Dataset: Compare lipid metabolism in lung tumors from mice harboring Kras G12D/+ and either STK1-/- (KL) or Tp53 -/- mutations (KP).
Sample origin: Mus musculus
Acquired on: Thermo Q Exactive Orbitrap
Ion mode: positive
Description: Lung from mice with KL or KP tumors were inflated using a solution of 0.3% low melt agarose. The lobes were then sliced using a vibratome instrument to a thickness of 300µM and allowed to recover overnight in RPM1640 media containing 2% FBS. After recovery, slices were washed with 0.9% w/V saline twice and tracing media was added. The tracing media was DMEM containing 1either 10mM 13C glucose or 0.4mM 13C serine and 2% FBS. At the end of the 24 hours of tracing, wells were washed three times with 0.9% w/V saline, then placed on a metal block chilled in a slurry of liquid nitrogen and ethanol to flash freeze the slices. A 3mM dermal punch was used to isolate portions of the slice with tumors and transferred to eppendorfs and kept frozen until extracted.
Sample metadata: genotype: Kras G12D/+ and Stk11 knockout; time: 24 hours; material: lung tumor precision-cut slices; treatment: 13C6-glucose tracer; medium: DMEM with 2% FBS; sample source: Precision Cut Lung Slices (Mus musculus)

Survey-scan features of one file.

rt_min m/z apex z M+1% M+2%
7.10 636.386 3.9e6 1 30 7
7.10 548.274 1.7e6 1 29 7
7.10 351.289 1.4e6 1 19 -
7.10 653.412 8.7e5 1 31 -
7.11 529.302 2.3e6 1 25 -
7.11 524.274 2.0e6 1 34 -
7.11 422.323 1.5e6 1 25 -
7.11 414.388 1.0e6 1 18 -
7.11 480.345 9.1e5 1 22 -
7.11 404.355 7.3e5 1 34 -
7.12 412.382 1.2e6 - - -
7.12 481.302 9.9e5 1 27 -
7.12 406.361 8.8e5 1 28 -
7.13 505.302 2.1e6 1 18 4
7.13 405.263 1.3e6 1 12 -
7.13 410.375 1.2e6 1 33 -
7.13 408.368 9.8e5 1 40 -
7.13 515.403 8.7e5 - - -
7.13 570.355 7.4e5 1 28 -
7.14 511.389 3.0e6 1 34 -
7.14 513.396 2.4e6 1 16 -
7.14 507.376 1.8e6 - - -
7.14 506.373 1.3e6 - - -
7.14 508.339 1.3e6 1 31 8
7.14 505.369 1.0e6 - - -
7.15 509.383 2.4e6 - - -
7.15 510.386 1.7e6 - - -
7.15 508.379 1.7e6 - - -
7.15 555.388 8.5e5 1 28 -
7.15 504.365 7.8e5 - - -
7.16 521.331 1.9e6 1 22 -
7.16 534.295 1.4e6 - - -
7.17 718.428 1.2e6 1 41 -
7.17 424.363 2.3e6 1 21 -
7.18 452.277 9.5e5 1 20 -
7.18 638.403 9.3e5 1 36 -
7.20 326.305 2.7e6 1 19 -
7.20 289.323 1.9e6 1 18 -
7.20 546.355 8.5e5 1 31 -
7.21 300.289 5.0e6 1 21 2
7.21 307.333 2.5e6 1 18 -
7.21 528.308 8.2e5 1 23 -
7.23 282.279 4.8e6 1 19 2
7.23 402.357 1.8e6 1 21 -
7.24 454.292 6.7e6 1 23 4
7.24 676.418 5.8e6 1 33 5
7.24 457.302 1.8e6 1 21 -
7.24 698.400 9.6e5 1 35 -
7.24 476.274 8.1e5 1 26 -
7.24 679.426 6.3e5 1 34 -
7.24 634.369 1.6e6 1 36 -
7.24 313.273 1.1e6 1 23 -
7.25 351.229 5.5e6 1 23 2
7.25 381.335 9.1e5 1 26 -
7.26 648.385 2.7e6 1 28 6
7.26 258.279 1.4e6 1 15 -
7.26 583.370 1.3e6 1 26 -
7.26 329.247 1.3e6 1 24 -
7.26 421.340 1.2e6 1 23 21
7.26 620.485 8.3e5 1 34 -
7.27 296.294 6.2e5 1 25 -
7.28 597.386 3.5e6 1 27 5
7.28 352.320 1.7e6 1 25 -
7.28 380.337 1.7e6 - - -
7.28 363.310 1.5e6 1 21 -
7.28 376.318 1.2e6 1 20 -
7.28 319.299 7.9e5 - - -
7.29 570.355 3.2e6 1 27 5
7.29 601.334 2.7e6 1 28 8
7.29 623.316 1.1e6 1 29 -
7.29 341.304 9.3e5 1 25 -
7.29 604.344 6.9e5 1 25 -
7.29 413.385 6.7e5 - - -
7.29 573.365 6.2e5 1 23 -
7.30 583.323 4.8e6 1 28 10
7.30 284.331 1.5e6 1 22 -
7.30 586.333 1.1e6 1 29 16
7.30 662.402 9.5e5 1 35 -
7.30 608.391 8.4e5 1 30 -
7.34 508.379 4.9e6 - - -
7.34 510.386 4.5e6 - - -
7.34 505.369 3.2e6 - - -
7.34 515.402 2.7e6 - - -
7.34 504.365 2.1e6 - - -
7.35 507.375 5.5e6 - - -
7.35 506.372 3.4e6 - - -
7.35 515.313 9.2e5 1 28 -
7.35 552.329 8.9e5 1 39 -
7.36 503.361 1.7e6 - - -
7.37 404.315 1.6e6 1 39 -
7.37 478.320 8.1e5 - - -
7.38 478.329 1.4e6 - - -
7.39 534.295 3.0e6 1 27 7
7.39 528.307 1.9e6 1 27 -
7.39 319.284 1.7e6 1 19 -
7.39 606.376 7.4e5 1 41 -
7.40 521.331 4.0e6 1 26 -
7.40 525.365 2.6e6 1 26 -
7.40 690.433 1.4e6 1 41 -
7.40 370.331 1.1e6 1 27 -
7.41 546.355 1.6e6 1 38 -
7.41 315.174 1.5e6 1 26 -
7.42 342.300 7.0e5 1 19 -
7.43 526.313 2.6e6 1 31 -
7.43 319.299 1.9e6 1 25 -
7.43 513.318 1.3e6 1 31 -
7.43 555.387 1.3e6 1 27 -
7.43 623.412 1.0e6 1 24 -
7.43 444.368 9.6e5 1 24 -
7.43 341.304 7.3e5 - - -
7.44 309.349 1.8e6 1 23 -
7.44 436.282 1.1e6 1 25 -
7.44 708.444 6.6e5 1 41 -
7.45 475.297 2.4e6 1 27 16
7.45 469.343 1.4e6 1 33 -
7.45 467.336 1.2e6 1 45 -
7.45 471.349 1.1e6 1 12 -
7.45 492.324 8.9e5 1 41 -
7.45 495.309 8.1e5 - - -
7.45 479.284 7.9e5 1 23 -
7.45 465.329 7.8e5 - - -
7.45 303.253 6.7e5 1 24 -
7.45 302.305 4.4e6 - - -
7.45 622.407 3.2e6 - - -
7.45 476.274 2.9e6 1 25 5
7.45 413.385 1.0e6 1 25 -
7.45 285.242 9.8e5 1 22 -
7.45 288.252 9.7e5 1 16 -
7.45 313.273 7.8e5 - - -
7.46 620.391 2.5e6 1 33 -
7.46 376.318 1.8e6 1 22 -
7.46 306.263 6.9e5 - - -
7.47 622.371 9.9e5 1 38 -
7.48 504.308 8.8e5 1 26 -
7.49 480.308 3.2e6 1 25 7
7.50 326.305 4.6e6 1 23 -
7.50 308.294 4.2e6 1 24 2
7.50 409.331 1.7e6 1 28 -
7.50 408.323 1.4e6 - - -
7.50 303.308 8.3e5 - - -
7.51 348.287 1.1e6 1 17 -
7.52 275.258 1.3e6 - - -
7.52 688.499 6.2e5 1 38 -
7.53 342.336 6.9e5 1 27 -
7.53 610.371 6.4e5 1 33 -
7.54 324.326 1.9e6 1 23 -
7.54 636.387 1.9e6 1 32 -
7.54 636.423 1.6e6 1 34 12
7.56 462.297 6.7e5 1 32 -
7.57 411.369 6.3e6 1 27 -
7.57 335.294 5.9e6 1 22 3
7.57 725.616 3.8e6 1 52 11
7.57 390.276 1.8e6 1 23 6
7.57 578.345 9.0e5 1 32 -
7.58 632.392 1.8e6 1 39 -
7.58 637.624 1.6e6 1 45 27
7.59 286.310 3.4e6 1 18 19
7.59 547.347 1.8e6 1 27 8
7.59 713.616 9.3e5 1 49 11
7.59 694.465 7.7e5 1 43 -
7.59 638.403 6.6e5 1 45 -
7.59 327.253 1.4e6 1 21 -
7.59 399.369 1.0e6 1 21 -
7.60 362.302 2.3e6 1 22 -
7.61 515.387 3.3e6 1 32 -
7.62 624.387 1.4e6 1 34 -
7.62 414.357 1.1e6 1 24 -
7.62 564.366 1.0e6 1 30 -
7.63 417.336 1.2e6 1 31 -
7.63 660.423 8.2e5 1 41 -
7.64 250.086 6.8e5 1 19 -
7.65 379.238 1.6e6 1 25 -
7.65 303.232 1.3e6 1 23 -
7.65 362.211 6.8e5 1 25 -
7.65 716.449 2.2e6 1 42 8
7.65 255.232 7.5e5 1 18 -
7.65 656.568 6.9e5 - - -
7.66 597.520 3.6e6 1 37 9
7.66 579.509 3.0e6 1 37 7
7.66 578.381 1.6e6 1 32 -
7.67 348.289 3.9e6 1 21 3
7.68 530.324 8.1e5 - - -
7.69 619.502 4.3e6 1 38 8
7.69 510.355 2.7e6 - - -
7.69 353.245 2.6e6 1 23 19
7.69 483.318 2.2e6 1 21 6
7.69 688.499 2.1e6 1 40 11
7.69 693.454 1.7e6 - - -
7.69 504.308 7.2e5 1 25 -
7.70 403.305 5.9e6 1 23 2
7.70 502.290 2.7e6 1 23 -
7.70 522.319 1.7e6 1 26 -
7.70 653.449 1.2e6 1 34 12
7.70 521.332 1.1e6 - - -
7.70 452.373 8.1e5 1 30 26
7.70 462.354 7.0e5 1 33 -
7.71 704.447 4.7e6 1 34 8
7.71 519.325 2.9e6 1 16 -
7.71 566.381 2.3e6 1 28 -
7.71 620.391 1.4e6 - - -
